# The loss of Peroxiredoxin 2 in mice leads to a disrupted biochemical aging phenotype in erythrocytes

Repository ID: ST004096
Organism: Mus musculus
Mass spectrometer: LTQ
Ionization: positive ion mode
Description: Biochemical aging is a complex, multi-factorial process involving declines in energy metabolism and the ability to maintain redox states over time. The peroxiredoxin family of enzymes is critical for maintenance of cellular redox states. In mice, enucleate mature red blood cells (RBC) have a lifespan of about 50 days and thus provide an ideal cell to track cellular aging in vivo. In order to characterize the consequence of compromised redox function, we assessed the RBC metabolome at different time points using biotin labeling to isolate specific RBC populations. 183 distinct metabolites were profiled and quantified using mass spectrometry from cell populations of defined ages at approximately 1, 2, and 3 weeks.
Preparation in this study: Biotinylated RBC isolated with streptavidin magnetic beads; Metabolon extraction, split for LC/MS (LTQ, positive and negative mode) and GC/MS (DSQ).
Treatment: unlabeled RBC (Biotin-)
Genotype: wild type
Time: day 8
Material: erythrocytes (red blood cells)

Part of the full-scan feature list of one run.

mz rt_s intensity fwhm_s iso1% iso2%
306.9 68 1.2e5 2 - -
338.1 68 3.6e5 2 - -
546.8 68 9.6e4 2 16 -
150.1 68 6.5e5 2 - -
308.1 70 1.6e7 2 12 6
614.8 70 1.1e6 2 - -
114.1 70 2.4e5 2 13 -
616.7 70 1.4e5 2 20 -
123.1 70 4.7e6 1 7 1
137.1 71 3.6e5 2 - -
664.1 74 4.2e5 2 27 5
404.2 75 9.0e4 2 26 8
262.2 75 3.0e5 2 13 3
248.2 75 1.4e5 2 20 -
605.8 76 1.4e5 9 - -
210.0 76 8.8e4 4 - -
202.2 76 1.2e5 2 - -
124.1 78 8.8e5 3 5 3
129.1 78 1.1e5 3 - -
107.1 79 6.4e5 2 4 1
138.9 79 3.1e5 3 9 -
130.1 79 2.1e5 2 13 8
147.0 79 1.3e5 2 16 -
186.1 81 1.1e7 2 10 1
613.2 81 5.4e6 2 27 14
371.0 81 1.2e5 1 22 11
307.2 81 1.5e7 2 14 1
185.3 81 5.0e5 2 - -
918.9 81 1.9e5 2 - -
182.2 81 1.8e5 2 - -
181.1 84 9.4e4 22 - -
396.1 84 1.3e5 8 28 5
218.1 85 1.7e6 2 12 2
132.1 87 4.0e5 2 11 3
177.1 89 1.6e5 2 - -
138.2 90 1.0e5 2 - -
135.1 91 4.1e7 2 7 1
268.9 91 1.0e6 2 20 2
268.3 91 2.4e5 2 - -
528.8 91 1.2e5 2 - -
132.2 91 6.7e5 2 13 -
262.2 92 1.3e5 2 16 13
126.1 93 1.2e5 2 - -
182.1 99 8.5e4 2 - -
168.1 100 8.9e4 13 - -
191.1 102 1.3e5 1 20 -
191.1 108 1.6e5 2 - -
232.2 110 1.8e5 2 21 -
174.1 112 2.3e7 2 9 1
347.0 112 5.8e5 2 21 3
346.3 112 2.4e5 2 - -
172.2 112 1.1e5 2 - -
568.0 112 9.1e4 2 27 -
173.2 112 1.2e6 2 - -
166.1 113 4.6e5 2 18 -
100.2 114 1.3e5 2 15 -
226.0 119 9.9e4 1 18 -
212.1 119 1.3e5 8 - -
220.1 123 3.3e5 2 10 4
205.1 125 1.9e5 2 20 -
129.1 130 8.7e4 2 - -
210.1 133 1.9e7 2 12 2
419.0 133 9.4e5 2 26 5
130.2 135 1.3e6 7 9 -
298.1 135 1.1e5 2 23 -
205.1 135 1.1e5 2 - -
270.0 136 1.3e5 2 14 -
316.2 136 8.3e4 1 14 -
240.0 139 9.5e4 5 19 -
114.1 149 5.3e5 2 11 -
314.1 150 1.0e5 2 21 -
197.0 155 3.3e5 2 - -
198.1 155 1.2e5 3 - -
195.9 155 1.7e5 63 - -
170.1 156 9.8e5 2 12 -
187.0 156 5.2e5 2 14 -
191.1 156 3.8e5 2 - -
358.9 156 1.9e5 2 - -
192.1 156 1.1e5 2 17 -
360.0 156 1.1e5 2 24 -
261.2 156 9.1e4 2 15 -
169.1 156 3.7e6 2 - -
186.0 156 1.7e6 3 - -
168.2 156 7.4e5 2 - -
374.9 157 8.5e4 2 - -
185.1 157 1.0e7 2 - -
368.9 157 2.3e6 2 24 2
201.8 157 2.3e6 2 11 -
457.2 157 9.8e5 3 35 14
368.1 157 8.9e5 2 - -
207.1 157 5.4e5 2 11 -
390.9 157 4.8e5 2 15 4
385.6 157 3.1e5 2 20 10
390.2 157 1.2e5 2 - -
605.9 157 1.1e5 2 46 13
184.1 158 4.1e5 1 - -
456.5 158 2.1e5 3 - -
358.2 161 9.5e4 2 20 -
593.7 164 2.0e5 2 44 -
200.1 165 5.0e7 2 10 -
202.0 165 1.6e7 2 9 1
398.7 165 9.5e5 2 37 -
400.8 165 4.7e5 2 - -
398.0 165 1.3e5 3 - -
402.5 165 8.9e4 3 34 -
402.2 171 9.6e4 2 16 7
244.0 177 1.2e7 2 15 -
246.0 177 1.1e7 2 9 1
488.6 177 2.1e5 2 31 -
490.6 177 9.4e4 2 13 -
486.6 177 8.9e4 1 - -
260.2 178 1.9e5 2 13 -
197.1 179 2.0e5 2 - -
394.5 179 8.4e4 8 - -
196.0 180 2.2e5 3 - -
299.1 186 6.9e5 2 16 12
234.0 190 5.6e6 2 11 2
454.9 190 6.9e5 2 21 4
239.1 190 6.9e5 2 9 3
217.1 191 2.3e6 3 11 2
449.6 191 2.4e5 3 - -
139.2 191 1.3e5 3 15 -
442.0 195 9.3e4 2 34 18
327.1 196 3.7e5 2 20 12
151.1 204 1.4e6 2 19 3
173.0 205 1.2e5 10 - -
383.1 213 1.2e5 2 - -
446.9 213 9.6e4 3 - -
166.1 213 8.3e4 3 - -
199.0 213 4.8e6 2 15 2
182.2 213 1.9e6 2 16 -
204.1 213 5.2e5 3 18 -
378.6 213 1.7e5 2 25 12
240.0 213 9.9e4 3 - -
198.0 214 1.4e7 2 - -
181.2 214 7.3e6 2 - -
203.0 214 1.8e6 2 - -
377.7 214 3.7e5 2 - -
360.7 214 2.7e5 2 - -
136.2 214 2.1e5 4 17 -
361.7 214 1.9e5 2 25 -
417.3 214 1.4e5 3 - -
315.0 214 1.2e5 2 - -
382.4 214 1.1e5 2 - -
579.1 214 8.4e4 2 - -
180.2 214 1.0e6 2 - -
135.1 214 7.9e5 4 - -
376.9 214 1.8e5 2 - -
445.9 214 1.3e5 3 - -
179.2 214 1.2e5 2 - -
359.7 214 8.6e4 2 - -
202.1 214 1.9e5 3 - -
173.0 218 1.4e5 86 - -
394.5 219 1.0e5 8 - -
316.0 226 1.0e5 2 26 14
151.1 227 4.3e5 7 - -
150.1 227 1.1e6 2 - -
167.0 227 1.3e5 6 - -
149.0 227 9.9e4 11 - -
172.1 227 8.6e4 2 - -
378.0 229 1.7e5 2 31 8
377.0 229 1.1e5 2 - -
394.5 234 1.0e5 4 - -
361.1 235 1.3e5 2 26 8
206.1 235 1.2e5 2 - -
320.0 237 1.4e5 2 - -
288.2 237 3.2e6 2 16 3
319.0 237 2.6e5 2 - -
301.1 237 1.1e5 2 - -
302.1 237 1.0e5 2 - -
394.5 243 9.8e4 7 - -
195.9 251 1.8e5 18 - -
211.9 251 1.7e6 2 24 4
195.1 251 4.0e5 2 - -
217.1 251 1.4e5 2 - -
254.0 251 9.3e4 2 - -
278.2 254 1.2e7 2 22 2
671.3 254 8.8e4 2 46 -
666.2 256 2.2e5 2 34 13
302.3 259 1.1e5 2 22 -
314.3 261 1.2e5 2 22 -
104.2 262 1.2e5 2 - -
104.2 271 9.7e4 2 - -
394.4 272 1.3e5 6 - -
226.0 275 1.1e6 2 - -
227.0 275 3.2e5 2 20 -
209.1 275 1.7e5 2 - -
268.0 275 1.3e5 2 - -
231.2 275 8.5e4 2 - -
225.3 275 1.2e5 2 - -
514.2 276 9.8e5 2 27 12
389.1 276 1.4e5 2 - -
390.0 276 1.2e5 2 - -
316.3 276 5.4e5 2 20 4
332.0 278 3.8e5 2 34 9
315.2 278 1.8e5 2 - -
330.2 278 1.4e5 2 - -
337.2 278 8.5e4 2 37 25
330.9 278 7.9e5 2 - -
314.2 278 3.2e5 2 - -
268.2 278 2.1e5 2 - -
336.2 278 1.7e5 2 - -
269.2 278 1.2e5 2 - -
615.3 280 7.1e5 2 37 8
223.0 281 3.6e5 2 21 -
586.4 284 1.0e5 2 46 15
603.0 284 1.5e5 2 - -
594.2 284 1.4e5 2 - -
611.8 285 2.0e5 2 45 -
604.0 285 1.0e5 2 - -
484.2 285 8.5e4 2 23 8
620.6 285 1.7e5 2 - -
621.5 285 1.6e5 2 - -
622.6 285 1.1e5 2 15 -
613.6 285 8.3e4 1 - -
638.2 286 2.6e5 2 - -
630.5 286 1.5e5 2 - -
793.2 286 1.0e5 2 46 -
528.3 286 1.0e5 3 44 27
631.4 286 9.7e4 2 33 -
647.0 286 2.5e5 2 - -
648.1 286 1.9e5 2 - -
649.0 286 1.4e5 3 38 -
543.1 286 1.4e5 1 - -
640.1 286 1.2e5 2 47 21
634.7 286 1.1e5 2 54 -
804.2 286 1.0e5 2 71 -
550.2 287 1.8e5 2 55 18
652.4 287 1.2e5 2 - -
549.5 287 1.1e5 2 - -
171.2 287 9.7e4 3 - -
810.9 287 8.5e4 2 47 -
664.5 287 2.7e5 2 - -
656.1 287 2.0e5 2 57 -
565.0 287 1.9e5 3 58 -
556.8 287 1.9e5 1 - -
658.0 287 1.4e5 2 30 -
557.7 287 1.3e5 2 - -
158.2 287 9.4e4 2 - -
394.5 287 9.3e4 2 - -
662.9 287 8.8e4 2 - -
673.5 288 3.8e5 2 69 -
564.3 288 2.2e5 2 - -
666.6 288 2.0e5 2 27 -
837.2 288 1.3e5 2 69 -
670.1 288 1.0e5 2 68 -
661.2 288 8.5e4 2 64 -
682.3 288 3.5e5 2 55 -
571.6 288 2.3e5 2 44 -
573.3 288 2.1e5 2 46 23
244.2 288 1.3e5 2 - -
677.3 288 1.2e5 2 - -
676.0 288 8.3e4 3 - -
586.3 288 3.0e5 2 - -
691.1 288 2.8e5 3 - -
684.0 288 2.7e5 3 34 -
692.0 288 2.5e5 2 - -
579.8 288 2.4e5 2 - -
693.0 288 2.4e5 2 - -
578.9 288 2.3e5 2 - -
255.9 288 1.8e5 3 22 -
687.6 288 1.7e5 2 45 -
705.5 288 1.5e5 3 - -
576.2 288 1.4e5 2 60 -
689.5 288 1.2e5 2 - -
695.0 288 8.4e4 2 - -
709.7 289 4.0e5 2 47 -
593.6 289 4.0e5 2 - -
587.1 289 3.5e5 2 - -
699.9 289 2.7e5 2 52 -
708.6 289 2.3e5 2 - -
595.3 289 1.8e5 1 22 -
701.9 289 1.6e5 2 - -
696.4 289 1.3e5 3 25 -
583.6 289 1.2e5 2 - -
870.3 289 1.1e5 2 - -
881.3 289 9.3e4 1 - -
703.4 289 8.7e4 2 - -
616.3 289 5.5e6 2 41 9
615.7 289 7.7e5 3 - -
614.3 289 5.1e5 2 - -
726.3 289 3.6e5 3 73 29
719.6 289 1.6e5 3 - -
598.6 289 1.2e5 2 - -
722.7 289 1.0e5 2 - -
904.4 289 1.0e5 2 - -
592.2 289 9.0e4 2 - -
623.0 290 4.4e5 2 - -
735.1 290 3.6e5 2 - -
736.2 290 2.8e5 2 58 25
610.1 290 2.0e5 2 39 -
605.5 290 1.7e5 2 - -
731.8 290 1.6e5 2 - -
647.4 290 1.5e5 7 64 -
612.8 290 1.4e5 2 - -
643.8 290 9.2e4 8 - -
715.9 290 8.7e4 2 - -
630.3 290 3.4e5 2 - -
631.1 290 3.3e5 2 - -
638.5 290 3.3e5 2 - -
743.9 290 3.1e5 2 72 -
624.5 290 2.9e5 2 29 -
753.7 290 2.1e5 2 71 -
620.4 290 1.7e5 2 - -
611.8 290 1.0e5 1 - -
749.2 290 9.5e4 2 - -
635.2 290 9.5e4 4 - -
645.9 290 3.6e5 2 - -
762.5 290 3.0e5 2 53 -
637.7 290 2.8e5 2 - -
645.0 290 2.7e5 4 - -
761.5 290 1.9e5 2 - -
642.1 290 1.6e5 2 - -
550.2 290 1.5e5 4 - -
772.3 290 1.5e5 2 - -
628.1 290 1.5e5 2 - -
636.3 290 1.4e5 2 - -
634.7 290 1.4e5 2 - -
626.4 290 1.2e5 2 - -
556.0 290 1.0e5 3 - -
629.0 290 1.0e5 2 - -
228.2 290 9.0e4 2 - -
652.4 291 2.8e5 1 - -
653.2 291 2.3e5 2 64 -
659.6 291 2.1e5 2 - -
562.6 291 1.9e5 2 - -
770.5 291 1.6e5 2 - -
780.4 291 1.5e5 1 55 -
568.0 291 1.5e5 2 58 -
661.1 291 1.3e5 3 - -
788.6 291 1.2e5 3 - -
561.8 291 1.1e5 2 - -
649.6 291 1.1e5 2 45 -
789.6 291 1.1e5 4 - -
627.7 291 8.5e4 3 - -
667.8 291 3.1e5 2 46 -
674.5 291 2.6e5 2 51 29
574.9 291 2.1e5 2 - -
666.8 291 1.7e5 2 - -
581.2 291 1.6e5 2 - -
582.2 291 1.4e5 2 - -
575.5 291 1.0e5 2 - -
394.5 291 9.7e4 3 - -
657.3 291 9.5e4 2 - -
797.6 291 9.4e4 2 - -
664.3 291 8.7e4 2 - -
796.7 291 8.5e4 2 - -
677.3 291 8.5e4 2 22 -
584.6 291 8.4e4 5 - -
682.3 292 1.6e5 4 - -
600.4 292 1.6e5 1 35 -
599.6 292 1.6e5 2 - -
667.5 292 1.5e5 4 - -
814.3 292 1.3e5 2 46 -
697.1 292 1.3e5 2 - -
696.3 292 1.1e5 1 - -
690.5 292 1.0e5 2 - -
580.4 292 9.6e4 2 - -
605.9 292 9.4e4 2 - -
681.6 292 9.2e4 2 - -
704.4 292 8.8e4 2 - -
587.5 292 8.7e4 4 - -
613.6 292 1.1e5 2 - -
290.3 292 9.0e4 2 - -
186.2 294 7.4e5 2 17 -
418.2 294 1.3e5 2 - -
225.2 295 1.3e5 2 - -
344.3 296 3.3e5 2 30 -
304.3 296 8.3e4 2 - -
288.3 296 2.1e5 2 29 -
547.4 296 1.6e5 2 29 -
591.4 296 9.3e4 2 27 -
356.1 297 8.3e4 2 29 -
346.3 298 1.1e5 2 - -
347.0 298 1.6e5 2 - -
370.3 300 1.1e5 2 23 -
311.1 300 9.3e4 2 - -
332.3 301 1.4e5 4 - -
248.0 302 2.0e5 2 16 16
424.1 302 1.5e5 1 - -
231.1 302 9.2e4 2 - -
292.0 303 2.7e5 2 17 10
297.2 303 1.6e5 2 23 -
316.3 303 9.4e4 3 - -
372.4 303 2.8e5 1 29 -
811.1 304 9.0e4 11 - -
300.2 304 7.7e5 2 17 -
232.0 304 3.1e5 2 17 -
263.9 304 1.8e5 2 23 -
269.2 304 1.5e5 2 - -
398.3 304 1.5e5 2 - -
215.1 304 1.1e5 2 - -
234.1 305 1.0e5 5 - -
291.3 305 8.8e4 2 - -
302.3 305 5.8e5 2 24 -
424.4 305 4.4e5 1 39 -
448.4 305 2.6e5 2 34 -
254.1 305 1.1e5 2 - -
149.2 306 1.1e5 2 - -
432.0 306 3.4e6 2 27 6
